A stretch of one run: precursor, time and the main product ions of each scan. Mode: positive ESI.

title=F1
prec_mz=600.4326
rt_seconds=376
|mz|INTENSITY|
|---|---|
|81.024|28|
|115.107|74|
|117.086|37|
|173.150|100|
|175.131|11|
|185.132|74|
|214.153|62|
|231.194|34|
|233.174|15|
|243.176|35|
|272.199|14|
|347.278|10|
|369.259|13|
|371.238|11|

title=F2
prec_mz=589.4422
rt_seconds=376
|mz|INTENSITY|
|---|---|
|99.074|9|
|101.092|10|
|115.068|14|
|115.107|54|
|117.087|100|
|118.094|11|
|173.152|40|
|174.145|8|
|175.130|40|
|176.132|11|
|233.174|26|
|291.216|19|
|586.045|6|
|589.445|8|

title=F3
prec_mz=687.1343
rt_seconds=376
|mz|INTENSITY|
|---|---|
|87.037|5|
|108.082|7|
|117.087|16|
|157.120|5|
|175.133|7|
|195.147|7|
|203.092|7|
|204.150|11|
|228.821|6|
|233.173|13|
|291.218|8|
|349.264|5|
|685.483|12|
|687.137|100|

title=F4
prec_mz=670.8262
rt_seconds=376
|mz|INTENSITY|
|---|---|
|87.037|32|
|99.075|48|
|108.081|87|
|117.086|100|
|137.104|77|
|157.120|44|
|166.125|64|
|175.129|92|
|186.123|40|
|195.146|35|
|215.148|32|
|233.172|65|
|291.216|46|
|447.294|41|

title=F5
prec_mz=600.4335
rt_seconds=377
|mz|INTENSITY|
|---|---|
|81.025|54|
|101.091|15|
|115.107|52|
|117.086|48|
|173.151|100|
|174.154|13|
|175.128|11|
|185.132|63|
|214.154|88|
|231.194|46|
|233.173|16|
|243.175|58|
|301.215|11|
|413.377|10|

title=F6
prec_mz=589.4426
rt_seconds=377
|mz|INTENSITY|
|---|---|
|99.074|5|
|101.090|6|
|115.070|10|
|115.107|53|
|117.087|100|
|118.089|6|
|173.152|53|
|174.146|9|
|175.130|38|
|176.134|9|
|231.196|7|
|233.174|30|
|291.216|9|
|407.295|5|

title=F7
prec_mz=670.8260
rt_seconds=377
|mz|INTENSITY|
|---|---|
|108.080|76|
|115.072|38|
|117.086|100|
|137.103|58|
|157.115|37|
|166.125|94|
|175.131|70|
|186.122|40|
|195.147|40|
|215.147|63|
|233.174|84|
|273.189|44|
|447.291|31|
|563.375|34|

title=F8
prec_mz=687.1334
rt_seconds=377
|mz|INTENSITY|
|---|---|
|99.075|7|
|117.086|16|
|157.116|7|
|166.127|6|
|175.127|10|
|233.173|12|
|262.196|5|
|291.215|8|
|409.270|6|
|679.451|8|
|683.534|6|
|685.433|14|
|685.502|8|
|687.133|100|

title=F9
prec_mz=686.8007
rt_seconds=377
|mz|INTENSITY|
|---|---|
|99.075|8|
|108.080|12|
|115.069|8|
|117.085|23|
|137.101|6|
|157.120|6|
|175.128|18|
|195.150|7|
|204.151|9|
|233.174|18|
|291.217|7|
|349.262|7|
|683.564|6|
|686.802|100|

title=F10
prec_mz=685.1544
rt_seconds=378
|mz|INTENSITY|
|---|---|
|108.080|43|
|117.087|100|
|137.099|32|
|157.120|72|
|175.129|75|
|186.123|49|
|233.177|68|
|290.158|48|
|291.213|47|
|305.873|35|
|438.281|41|
|621.422|47|
|682.523|40|
|683.544|47|

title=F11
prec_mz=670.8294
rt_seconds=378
|mz|INTENSITY|
|---|---|
|99.076|44|
|108.081|69|
|115.070|48|
|117.087|75|
|137.103|100|
|157.118|38|
|166.125|69|
|175.130|87|
|186.121|55|
|195.147|41|
|215.144|46|
|233.174|68|
|447.293|34|
|505.334|53|

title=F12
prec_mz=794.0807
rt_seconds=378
|mz|INTENSITY|
|---|---|
|101.092|16|
|108.081|30|
|115.071|26|
|117.087|47|
|133.083|26|
|157.118|23|
|175.131|81|
|176.134|22|
|224.167|25|
|233.174|100|
|262.191|23|
|790.325|38|
|790.829|17|
|791.334|20|

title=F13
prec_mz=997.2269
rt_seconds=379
|mz|INTENSITY|
|---|---|
|87.040|18|
|101.091|23|
|108.083|21|
|115.072|24|
|117.087|49|
|157.120|15|
|175.130|100|
|233.172|43|
|262.199|24|
|291.218|29|
|337.103|69|
|349.257|24|
|407.300|16|
|685.435|17|

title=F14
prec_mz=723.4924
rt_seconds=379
|mz|INTENSITY|
|---|---|
|117.087|18|
|175.133|11|
|291.211|8|
|439.205|10|
|495.266|19|
|551.329|31|
|552.334|9|
|607.391|41|
|608.396|19|
|663.456|100|
|664.456|41|
|665.449|12|
|685.439|28|
|686.440|8|

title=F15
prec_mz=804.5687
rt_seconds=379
|mz|INTENSITY|
|---|---|
|99.075|66|
|115.069|59|
|117.086|92|
|157.117|62|
|175.130|67|
|215.142|85|
|233.174|67|
|244.163|100|
|273.185|90|
|291.214|49|
|302.206|50|
|447.298|36|
|737.502|40|
|795.544|39|

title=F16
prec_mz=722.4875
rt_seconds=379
|mz|INTENSITY|
|---|---|
|117.087|11|
|166.123|6|
|175.129|15|
|233.177|7|
|439.207|7|
|495.266|18|
|551.328|33|
|552.328|14|
|607.391|37|
|608.395|17|
|663.455|100|
|664.460|69|
|665.460|8|
|685.437|18|

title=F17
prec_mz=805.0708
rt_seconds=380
|mz|INTENSITY|
|---|---|
|117.087|71|
|157.101|50|
|175.131|100|
|186.120|82|
|215.144|66|
|233.173|56|
|244.166|83|
|273.187|88|
|389.253|51|
|447.295|61|
|505.335|56|
|563.377|49|
|621.415|59|
|679.461|63|

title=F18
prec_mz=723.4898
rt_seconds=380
|mz|INTENSITY|
|---|---|
|383.141|3|
|439.202|8|
|440.208|4|
|495.265|22|
|496.269|5|
|551.329|35|
|552.332|8|
|607.391|41|
|608.392|15|
|663.454|100|
|664.458|49|
|665.460|11|
|685.436|21|
|686.436|7|

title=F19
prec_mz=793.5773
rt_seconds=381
|mz|INTENSITY|
|---|---|
|99.075|35|
|101.091|24|
|108.082|47|
|115.071|29|
|117.087|57|
|137.104|27|
|157.118|26|
|166.125|26|
|175.130|100|
|204.152|26|
|233.174|82|
|262.195|43|
|291.216|39|
|320.239|18|

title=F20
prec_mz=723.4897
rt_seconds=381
|mz|INTENSITY|
|---|---|
|439.200|8|
|495.265|23|
|496.269|5|
|551.330|33|
|552.331|10|
|553.336|3|
|607.391|42|
|608.395|16|
|609.402|5|
|663.454|100|
|664.459|43|
|665.458|10|
|685.433|15|
|686.438|6|

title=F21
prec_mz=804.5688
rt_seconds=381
|mz|INTENSITY|
|---|---|
|115.071|52|
|117.086|87|
|175.131|100|
|185.114|56|
|186.123|82|
|233.173|74|
|244.164|79|
|302.210|74|
|389.252|49|
|447.294|48|
|505.331|72|
|563.373|58|
|621.417|75|
|679.461|67|

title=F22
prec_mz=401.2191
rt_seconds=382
|mz|INTENSITY|
|---|---|
|163.073|15|
|164.078|9|
|263.058|9|
|278.079|15|
|299.173|10|
|352.679|100|
|353.179|29|
|353.674|40|
|354.173|21|
|355.182|9|
|367.990|16|
|378.002|8|
|389.712|14|
|399.306|52|

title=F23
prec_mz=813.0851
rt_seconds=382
|mz|INTENSITY|
|---|---|
|157.121|57|
|175.132|100|
|186.124|71|
|244.164|65|
|302.208|52|
|325.223|45|
|389.255|46|
|563.368|43|
|607.395|60|
|652.588|52|
|737.501|51|
|805.115|43|
|811.536|55|
|813.076|91|

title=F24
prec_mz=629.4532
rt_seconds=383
|mz|INTENSITY|
|---|---|
|81.026|58|
|115.109|93|
|117.084|34|
|173.150|100|
|175.129|23|
|185.131|52|
|214.153|81|
|231.195|53|
|243.173|33|
|330.238|19|
|371.230|18|
|427.306|19|
|626.492|17|
|627.489|22|

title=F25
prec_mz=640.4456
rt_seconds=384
|mz|INTENSITY|
|---|---|
|115.107|4|
|117.089|2|
|133.079|3|
|173.151|4|
|177.101|2|
|272.190|2|
|279.213|2|
|403.262|2|
|411.363|4|
|563.399|3|
|629.464|2|
|637.490|5|
|637.963|6|
|640.445|100|

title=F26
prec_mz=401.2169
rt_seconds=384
|mz|INTENSITY|
|---|---|
|163.076|12|
|325.149|9|
|347.993|8|
|352.680|100|
|353.180|32|
|353.682|38|
|354.175|7|
|354.677|14|
|360.187|7|
|361.201|6|
|378.012|7|
|389.711|6|
|390.699|6|
|399.308|40|

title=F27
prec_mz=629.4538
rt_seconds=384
|mz|INTENSITY|
|---|---|
|81.026|20|
|101.091|17|
|115.107|24|
|117.087|32|
|173.151|100|
|174.159|15|
|175.131|16|
|185.133|52|
|214.154|67|
|231.194|28|
|233.176|15|
|243.176|30|
|445.319|13|
|487.321|16|

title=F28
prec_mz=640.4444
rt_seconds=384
|mz|INTENSITY|
|---|---|
|101.093|2|
|115.107|2|
|173.150|6|
|175.133|1|
|214.155|3|
|231.195|1|
|243.170|2|
|367.270|1|
|620.345|1|
|637.473|2|
|637.522|2|
|637.965|4|
|638.462|3|
|640.446|100|

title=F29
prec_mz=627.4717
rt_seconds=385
|mz|INTENSITY|
|---|---|
|81.026|21|
|115.108|54|
|117.086|21|
|173.151|71|
|185.132|24|
|214.153|29|
|231.197|27|
|233.176|22|
|243.175|22|
|272.198|10|
|369.265|10|
|371.237|9|
|624.034|100|
|625.034|18|

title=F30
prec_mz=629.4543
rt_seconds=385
|mz|INTENSITY|
|---|---|
|81.025|22|
|101.091|24|
|115.107|90|
|117.086|56|
|173.150|100|
|174.152|13|
|175.130|23|
|185.133|77|
|214.156|76|
|231.193|36|
|243.175|36|
|272.197|27|
|301.220|28|
|429.280|21|

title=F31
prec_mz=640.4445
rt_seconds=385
|mz|INTENSITY|
|---|---|
|115.076|1|
|115.107|3|
|243.169|1|
|247.185|1|
|269.248|1|
|272.197|4|
|429.285|1|
|487.295|1|
|637.498|1|
|637.555|2|
|637.963|2|
|638.473|2|
|638.747|2|
|640.445|100|

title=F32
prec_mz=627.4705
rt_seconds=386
|mz|INTENSITY|
|---|---|
|81.025|21|
|115.108|42|
|117.085|20|
|173.152|53|
|175.130|12|
|185.132|40|
|214.153|52|
|231.192|23|
|243.173|15|
|272.198|14|
|487.325|8|
|624.033|100|
|624.502|8|
|625.038|23|

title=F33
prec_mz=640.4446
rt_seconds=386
|mz|INTENSITY|
|---|---|
|115.106|4|
|173.151|3|
|185.138|1|
|214.152|3|
|243.176|2|
|283.261|2|
|291.220|1|
|301.218|2|
|637.434|1|
|637.477|1|
|637.972|3|
|638.469|2|
|638.524|2|
|640.445|100|

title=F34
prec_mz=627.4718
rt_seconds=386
|mz|INTENSITY|
|---|---|
|81.024|15|
|115.107|45|
|117.088|23|
|118.090|10|
|173.151|60|
|185.133|52|
|214.153|39|
|231.195|19|
|233.175|16|
|243.176|25|
|272.196|12|
|371.241|15|
|624.035|100|
|625.033|25|

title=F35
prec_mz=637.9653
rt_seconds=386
|mz|INTENSITY|
|---|---|
|111.037|15|
|115.107|52|
|117.082|19|
|173.154|25|
|185.130|19|
|214.155|31|
|217.103|16|
|231.195|19|
|243.174|23|
|255.170|15|
|393.837|14|
|635.471|77|
|635.515|100|
|637.966|22|

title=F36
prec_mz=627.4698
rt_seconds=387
|mz|INTENSITY|
|---|---|
|81.024|24|
|115.107|29|
|117.088|11|
|173.152|52|
|174.150|6|
|175.131|9|
|185.133|27|
|214.156|36|
|231.194|25|
|233.173|11|
|243.178|21|
|272.197|13|
|624.034|100|
|625.035|21|

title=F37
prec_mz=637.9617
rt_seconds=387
|mz|INTENSITY|
|---|---|
|153.087|19|
|172.066|16|
|173.149|43|
|185.134|16|
|199.174|22|
|200.170|14|
|214.155|15|
|243.175|34|
|299.266|16|
|401.761|19|
|482.973|14|
|635.063|15|
|635.465|48|
|635.527|100|

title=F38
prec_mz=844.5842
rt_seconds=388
|mz|INTENSITY|
|---|---|
|117.086|7|
|157.118|7|
|175.135|6|
|337.108|7|
|840.658|10|
|841.099|9|
|841.567|12|
|841.617|13|
|841.647|14|
|841.922|13|
|842.117|12|
|842.606|23|
|842.905|7|
|844.578|100|

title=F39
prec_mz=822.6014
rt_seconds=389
|mz|INTENSITY|
|---|---|
|87.038|20|
|99.078|22|
|101.092|34|
|115.107|19|
|117.087|64|
|157.118|23|
|166.127|17|
|173.150|27|
|175.129|75|
|195.146|23|
|204.151|33|
|233.174|100|
|291.217|25|
|349.260|27|

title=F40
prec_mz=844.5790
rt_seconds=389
|mz|INTENSITY|
|---|---|
|177.112|4|
|186.123|5|
|795.553|4|
|840.584|5|
|840.629|7|
|840.666|5|
|841.583|7|
|841.635|9|
|841.916|8|
|842.093|10|
|842.569|5|
|842.612|6|
|843.061|4|
|844.584|100|

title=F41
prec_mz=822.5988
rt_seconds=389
|mz|INTENSITY|
|---|---|
|99.076|20|
|101.091|25|
|108.081|27|
|115.070|21|
|117.087|77|
|137.104|18|
|159.136|21|
|166.126|23|
|173.150|23|
|175.131|100|
|204.155|26|
|233.173|92|
|262.196|38|
|291.217|42|

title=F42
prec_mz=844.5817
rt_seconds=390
|mz|INTENSITY|
|---|---|
|117.083|5|
|157.131|3|
|175.129|6|
|186.123|3|
|273.185|3|
|331.207|3|
|499.338|3|
|737.500|5|
|795.542|3|
|841.592|9|
|842.107|5|
|842.607|12|
|842.912|4|
|844.580|100|

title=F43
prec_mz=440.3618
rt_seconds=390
|mz|INTENSITY|
|---|---|
|125.096|9|
|215.174|19|
|217.198|11|
|255.209|54|
|256.212|17|
|284.244|26|
|287.200|14|
|297.269|9|
|367.333|28|
|389.707|13|
|407.327|15|
|425.341|9|
|438.366|13|
|440.366|100|

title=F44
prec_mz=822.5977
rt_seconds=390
|mz|INTENSITY|
|---|---|
|99.075|24|
|101.091|29|
|108.080|27|
|115.071|31|
|117.087|66|
|157.120|26|
|166.124|26|
|175.131|94|
|195.145|23|
|204.151|39|
|233.174|100|
|262.193|53|
|291.214|48|
|349.258|28|

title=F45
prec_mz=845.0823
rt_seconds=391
|mz|INTENSITY|
|---|---|
|175.132|3|
|186.124|2|
|233.179|2|
|244.167|2|
|307.264|2|
|447.296|3|
|505.349|3|
|841.620|3|
|841.662|3|
|842.106|6|
|842.617|6|
|843.106|6|
|843.579|33|
|845.084|100|

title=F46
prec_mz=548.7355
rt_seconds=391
|mz|INTENSITY|
|---|---|
|79.058|14|
|87.038|32|
|100.078|27|
|108.083|41|
|115.072|38|
|117.087|100|
|137.109|12|
|157.127|14|
|166.126|29|
|175.129|86|
|233.168|14|
|298.298|11|
|323.284|12|
|337.091|17|

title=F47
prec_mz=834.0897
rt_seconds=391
|mz|INTENSITY|
|---|---|
|117.086|44|
|157.119|36|
|175.132|61|
|186.123|92|
|215.144|60|
|244.166|100|
|273.186|70|
|302.207|43|
|331.231|41|
|447.292|35|
|505.337|39|
|621.419|37|
|737.501|42|
|831.611|31|

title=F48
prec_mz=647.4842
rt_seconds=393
|mz|INTENSITY|
|---|---|
|101.090|5|
|115.109|7|
|116.111|5|
|117.088|22|
|173.153|12|
|175.128|18|
|231.190|5|
|233.175|4|
|285.269|3|
|291.213|5|
|297.270|5|
|337.104|100|
|338.109|9|
|349.262|8|

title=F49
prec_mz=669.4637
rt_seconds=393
|mz|INTENSITY|
|---|---|
|101.091|8|
|108.081|22|
|117.086|9|
|137.105|10|
|166.125|14|
|175.131|15|
|215.139|9|
|233.171|12|
|291.215|6|
|447.287|8|
|666.536|15|
|667.481|7|
|667.539|15|
|669.464|100|

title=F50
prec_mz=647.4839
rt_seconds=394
|mz|INTENSITY|
|---|---|
|115.072|7|
|115.108|12|
|117.085|33|
|118.091|6|
|173.151|27|
|174.155|8|
|175.130|20|
|195.145|5|
|231.187|6|
|233.175|11|
|269.245|4|
|337.104|100|
|338.113|13|
|647.485|4|

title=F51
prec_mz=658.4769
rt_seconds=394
|mz|INTENSITY|
|---|---|
|115.072|16|
|115.107|26|
|117.085|13|
|173.150|100|
|174.158|17|
|175.130|13|
|185.130|33|
|214.154|50|
|231.195|34|
|232.197|16|
|233.176|28|
|243.176|71|
|272.699|13|
|371.237|13|

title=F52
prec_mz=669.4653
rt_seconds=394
|mz|INTENSITY|
|---|---|
|87.036|6|
|108.080|11|
|115.070|5|
|117.088|4|
|166.125|7|
|173.153|4|
|175.133|8|
|195.148|4|
|233.175|8|
|506.336|5|
|666.534|13|
|666.995|4|
|667.541|7|
|669.464|100|

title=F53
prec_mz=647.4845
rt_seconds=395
|mz|INTENSITY|
|---|---|
|101.092|7|
|115.071|5|
|115.107|27|
|117.086|51|
|159.135|3|
|173.151|38|
|174.150|5|
|175.132|41|
|176.133|9|
|233.175|20|
|291.217|6|
|337.105|100|
|338.110|13|
|349.255|5|

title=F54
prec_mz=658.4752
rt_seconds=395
|mz|INTENSITY|
|---|---|
|81.025|23|
|101.092|11|
|115.107|55|
|117.086|48|
|173.149|100|
|175.131|23|
|185.132|44|
|214.153|47|
|231.196|27|
|233.171|18|
|243.174|32|
|272.192|32|
|427.307|10|
|655.509|18|

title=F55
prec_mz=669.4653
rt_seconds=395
|mz|INTENSITY|
|---|---|
|108.082|4|
|115.109|4|
|117.089|4|
|118.089|3|
|166.129|4|
|185.132|3|
|214.152|4|
|243.168|4|
|272.192|3|
|659.497|3|
|666.529|5|
|666.987|10|
|667.561|6|
|669.467|100|

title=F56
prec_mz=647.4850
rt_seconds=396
|mz|INTENSITY|
|---|---|
|99.076|5|
|101.094|7|
|115.070|15|
|115.108|58|
|117.086|76|
|118.091|5|
|173.151|39|
|174.144|13|
|175.131|53|
|231.193|6|
|233.172|32|
|291.217|9|
|337.103|100|
|338.103|11|

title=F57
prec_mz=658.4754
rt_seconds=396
|mz|INTENSITY|
|---|---|
|81.024|38|
|115.107|59|
|117.087|35|
|173.150|100|
|175.127|30|
|185.133|91|
|214.154|77|
|215.159|13|
|231.195|41|
|233.184|13|
|243.174|43|
|272.195|28|
|272.699|13|
|655.521|14|

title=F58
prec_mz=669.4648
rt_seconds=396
|mz|INTENSITY|
|---|---|
|108.081|7|
|115.108|6|
|117.086|5|
|173.155|4|
|175.129|3|
|214.152|7|
|243.170|3|
|272.194|4|
|666.420|3|
|666.535|6|
|666.989|4|
|667.490|6|
|667.541|7|
|669.466|100|

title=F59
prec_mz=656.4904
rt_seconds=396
|mz|INTENSITY|
|---|---|
|81.026|27|
|115.107|56|
|117.089|28|
|173.151|100|
|185.131|48|
|214.155|61|
|231.195|22|
|232.198|20|
|233.174|18|
|243.176|27|
|272.198|16|
|338.105|25|
|339.110|19|
|601.432|18|

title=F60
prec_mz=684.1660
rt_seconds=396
|mz|INTENSITY|
|---|---|
|87.037|19|
|99.077|26|
|108.082|51|
|115.072|16|
|117.086|100|
|137.103|43|
|157.120|18|
|175.130|55|
|233.174|42|
|291.215|30|
|307.261|23|
|365.135|20|
|366.146|27|
|367.140|16|

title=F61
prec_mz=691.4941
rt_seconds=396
|mz|INTENSITY|
|---|---|
|108.079|39|
|115.072|31|
|117.086|100|
|137.103|56|
|157.117|29|
|166.128|28|
|175.129|71|
|186.123|29|
|195.147|37|
|215.150|37|
|224.169|39|
|233.176|45|
|244.164|38|
|505.336|31|

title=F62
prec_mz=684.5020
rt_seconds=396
|mz|INTENSITY|
|---|---|
|87.037|21|
|99.075|26|
|108.079|30|
|115.071|21|
|117.086|75|
|137.102|51|
|157.119|33|
|166.124|29|
|175.131|100|
|195.145|20|
|224.175|15|
|233.172|41|
|234.177|16|
|307.259|28|

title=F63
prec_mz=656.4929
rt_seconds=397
|mz|INTENSITY|
|---|---|
|81.025|23|
|115.108|59|
|117.085|45|
|173.150|100|
|185.131|57|
|214.154|74|
|231.194|61|
|233.177|39|
|243.173|61|
|272.194|26|
|337.105|23|
|338.105|28|
|369.265|20|
|429.285|28|

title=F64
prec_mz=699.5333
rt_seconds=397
|mz|INTENSITY|
|---|---|
|87.040|7|
|115.070|11|
|117.084|13|
|175.130|11|
|233.170|12|
|267.174|8|
|273.194|9|
|305.879|7|
|371.247|7|
|438.288|11|
|447.300|8|
|496.318|8|
|505.330|8|
|699.542|100|

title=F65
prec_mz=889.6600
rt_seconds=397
|mz|INTENSITY|
|---|---|
|125.079|5|
|157.125|5|
|180.092|5|
|276.704|5|
|329.712|5|
|349.261|5|
|377.018|4|
|384.121|5|
|528.351|5|
|639.481|4|
|885.701|11|
|886.666|8|
|887.729|8|
|889.658|100|

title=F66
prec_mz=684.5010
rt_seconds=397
|mz|INTENSITY|
|---|---|
|87.038|17|
|99.076|32|
|101.090|14|
|108.081|42|
|115.071|33|
|117.087|100|
|137.103|37|
|157.119|23|
|166.124|34|
|175.131|69|
|195.146|12|
|233.174|48|
|291.218|25|
|307.264|16|

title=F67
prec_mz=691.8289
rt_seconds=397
|mz|INTENSITY|
|---|---|
|108.082|76|
|115.069|54|
|117.088|100|
|137.104|92|
|166.125|29|
|175.134|81|
|195.147|48|
|204.153|25|
|215.149|30|
|227.203|25|
|233.171|71|
|389.250|27|
|447.290|47|
|505.333|39|

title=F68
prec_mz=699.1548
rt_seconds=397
|mz|INTENSITY|
|---|---|
|99.075|37|
|117.086|56|
|175.127|36|
|266.839|38|
|267.174|55|
|273.190|85|
|286.858|49|
|323.258|37|
|325.222|50|
|409.274|45|
|467.312|100|
|496.332|44|
|563.371|46|
|696.463|52|

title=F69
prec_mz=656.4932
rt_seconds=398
|mz|INTENSITY|
|---|---|
|81.024|69|
|115.107|76|
|117.085|38|
|173.150|86|
|185.131|76|
|214.154|100|
|231.194|72|
|233.174|28|
|243.178|48|
|272.191|27|
|330.240|22|
|337.109|21|
|338.104|33|
|339.112|42|

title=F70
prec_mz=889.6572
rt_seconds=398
|mz|INTENSITY|
|---|---|
|117.088|4|
|185.108|3|
|227.200|3|
|233.175|5|
|365.135|3|
|429.374|4|
|503.382|3|
|505.734|3|
|509.398|3|
|885.691|13|
|886.718|4|
|887.659|4|
|888.090|4|
|889.653|100|

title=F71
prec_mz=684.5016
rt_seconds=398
|mz|INTENSITY|
|---|---|
|87.038|24|
|99.075|27|
|108.081|72|
|115.071|48|
|117.087|99|
|137.103|53|
|157.119|23|
|166.125|36|
|175.130|100|
|176.133|18|
|204.153|15|
|233.176|74|
|291.215|28|
|307.262|25|

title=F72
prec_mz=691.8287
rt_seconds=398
|mz|INTENSITY|
|---|---|
|108.082|63|
|115.070|43|
|117.086|90|
|137.103|44|
|157.119|39|
|166.126|84|
|175.131|100|
|195.148|60|
|215.145|66|
|227.199|45|
|233.175|74|
|244.160|34|
|447.292|56|
|621.426|33|

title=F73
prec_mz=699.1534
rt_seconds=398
|mz|INTENSITY|
|---|---|
|166.126|70|
|175.132|100|
|186.125|62|
|325.224|58|
|380.249|69|
|389.255|53|
|409.263|90|
|438.289|72|
|445.275|66|
|495.327|55|
|496.330|78|
|505.340|65|
|554.385|53|
|697.566|53|

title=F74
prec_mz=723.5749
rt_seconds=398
|mz|INTENSITY|
|---|---|
|175.130|6|
|227.201|6|
|262.251|4|
|301.267|4|
|495.271|5|
|546.525|4|
|551.327|7|
|607.401|5|
|663.443|17|
|664.460|5|
|665.459|3|
|708.587|3|
|721.558|19|
|723.575|100|

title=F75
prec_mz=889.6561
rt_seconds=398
|mz|INTENSITY|
|---|---|
|117.087|5|
|157.119|5|
|227.197|10|
|228.200|4|
|235.170|4|
|243.155|6|
|309.235|5|
|521.860|4|
|573.458|4|
|611.859|5|
|885.688|9|
|886.709|5|
|887.628|7|
|889.660|100|

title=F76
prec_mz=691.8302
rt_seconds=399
|mz|INTENSITY|
|---|---|
|99.073|39|
|108.082|72|
|117.086|100|
|137.103|41|
|166.123|57|
|175.130|83|
|186.121|29|
|195.146|47|
|195.802|24|
|215.147|30|
|233.175|45|
|234.830|23|
|273.187|27|
|447.296|28|

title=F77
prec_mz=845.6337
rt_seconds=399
|mz|INTENSITY|
|---|---|
|99.078|3|
|117.086|7|
|175.129|5|
|227.198|8|
|233.176|4|
|365.127|4|
|841.670|7|
|841.911|6|
|842.254|5|
|842.561|3|
|842.649|5|
|842.885|4|
|844.085|9|
|845.631|100|

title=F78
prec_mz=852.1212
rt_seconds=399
|mz|INTENSITY|
|---|---|
|87.039|19|
|99.077|32|
|101.094|22|
|108.084|34|
|115.071|51|
|117.088|54|
|137.101|37|
|166.125|51|
|175.130|100|
|233.176|69|
|262.197|44|
|291.215|24|
|425.312|19|
|847.642|18|

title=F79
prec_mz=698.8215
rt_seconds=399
|mz|INTENSITY|
|---|---|
|157.121|68|
|175.128|94|
|186.123|51|
|247.829|83|
|323.256|55|
|351.229|60|
|380.750|63|
|389.251|75|
|409.275|67|
|438.288|100|
|447.292|72|
|496.331|77|
|554.366|60|
|554.876|50|

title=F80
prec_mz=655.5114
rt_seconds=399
|mz|INTENSITY|
|---|---|
|115.107|4|
|117.083|9|
|173.151|5|
|185.135|4|
|214.154|7|
|233.175|4|
|337.104|52|
|338.109|40|
|339.111|10|
|347.269|4|
|348.282|3|
|652.541|4|
|653.531|9|
|655.514|100|

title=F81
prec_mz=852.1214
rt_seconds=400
|mz|INTENSITY|
|---|---|
|108.081|56|
|115.072|48|
|117.086|56|
|137.101|34|
|157.119|33|
|166.126|30|
|175.129|93|
|204.152|46|
|233.173|100|
|262.195|54|
|291.217|58|
|349.257|36|
|367.270|28|
|425.312|29|

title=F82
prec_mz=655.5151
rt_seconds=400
|mz|INTENSITY|
|---|---|
|93.063|3|
|115.109|4|
|177.108|4|
|185.127|4|
|323.266|3|
|337.106|46|
|338.107|49|
|338.153|5|
|339.113|10|
|636.593|3|
|652.562|5|
|653.443|4|
|653.503|4|
|655.510|100|

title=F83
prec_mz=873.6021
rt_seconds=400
|mz|INTENSITY|
|---|---|
|115.067|4|
|117.084|5|
|186.120|4|
|233.185|4|
|302.207|4|
|679.464|6|
|796.540|4|
|870.109|5|
|870.644|4|
|870.666|5|
|871.128|10|
|871.631|11|
|871.693|4|
|873.603|100|

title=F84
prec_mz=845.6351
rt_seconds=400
|mz|INTENSITY|
|---|---|
|87.038|5|
|99.077|5|
|101.095|4|
|108.084|5|
|175.128|6|
|227.202|7|
|233.175|6|
|291.218|5|
|841.590|4|
|841.678|6|
|841.901|4|
|843.594|5|
|844.082|4|
|845.630|100|

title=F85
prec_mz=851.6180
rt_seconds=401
|mz|INTENSITY|
|---|---|
|99.075|27|
|101.091|32|
|108.081|26|
|115.071|39|
|117.086|72|
|137.104|35|
|166.125|26|
|175.130|90|
|204.152|45|
|233.172|100|
|262.195|51|
|291.215|53|
|349.254|27|
|847.640|25|

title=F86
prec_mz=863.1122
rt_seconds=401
|mz|INTENSITY|
|---|---|
|117.087|41|
|157.117|41|
|186.123|52|
|215.145|100|
|233.174|67|
|244.164|61|
|273.185|63|
|302.207|63|
|389.249|38|
|447.290|71|
|503.319|54|
|505.347|42|
|621.413|55|
|679.464|44|

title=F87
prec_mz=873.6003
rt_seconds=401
|mz|INTENSITY|
|---|---|
|215.139|4|
|264.177|2|
|302.701|3|
|411.358|2|
|504.321|3|
|505.344|4|
|564.400|2|
|679.447|4|
|737.512|3|
|863.620|3|
|871.121|10|
|871.629|10|
|872.068|3|
|873.602|100|

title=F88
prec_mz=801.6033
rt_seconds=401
|mz|INTENSITY|
|---|---|
|87.037|3|
|108.080|3|
|115.075|5|
|117.088|5|
|133.082|3|
|175.130|8|
|269.241|3|
|291.211|3|
|295.302|4|
|465.339|3|
|797.627|4|
|798.650|4|
|799.607|4|
|801.605|100|

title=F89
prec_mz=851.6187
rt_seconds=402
|mz|INTENSITY|
|---|---|
|101.092|20|
|108.082|55|
|115.072|34|
|117.087|65|
|137.105|34|
|157.119|39|
|166.126|20|
|175.132|94|
|204.151|52|
|233.173|100|
|262.193|45|
|291.216|45|
|291.718|19|
|320.237|22|

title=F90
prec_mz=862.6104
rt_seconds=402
|mz|INTENSITY|
|---|---|
|99.074|38|
|175.129|69|
|186.123|51|
|215.144|44|
|244.163|52|
|273.187|100|
|302.208|35|
|447.290|38|
|505.336|50|
|621.418|48|
|679.453|34|
|737.502|38|
|795.547|36|
|859.075|51|

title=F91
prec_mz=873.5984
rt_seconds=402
|mz|INTENSITY|
|---|---|
|115.068|2|
|156.094|2|
|175.130|2|
|186.119|2|
|233.173|2|
|389.268|2|
|447.294|4|
|505.339|2|
|563.375|2|
|869.663|2|
|870.612|2|
|871.131|8|
|871.631|11|
|873.601|100|

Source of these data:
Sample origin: Homo sapiens
MS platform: maXis
Sample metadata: material: skin; clinical group: healthy
Dataset: DrugMetabolism
Keywords: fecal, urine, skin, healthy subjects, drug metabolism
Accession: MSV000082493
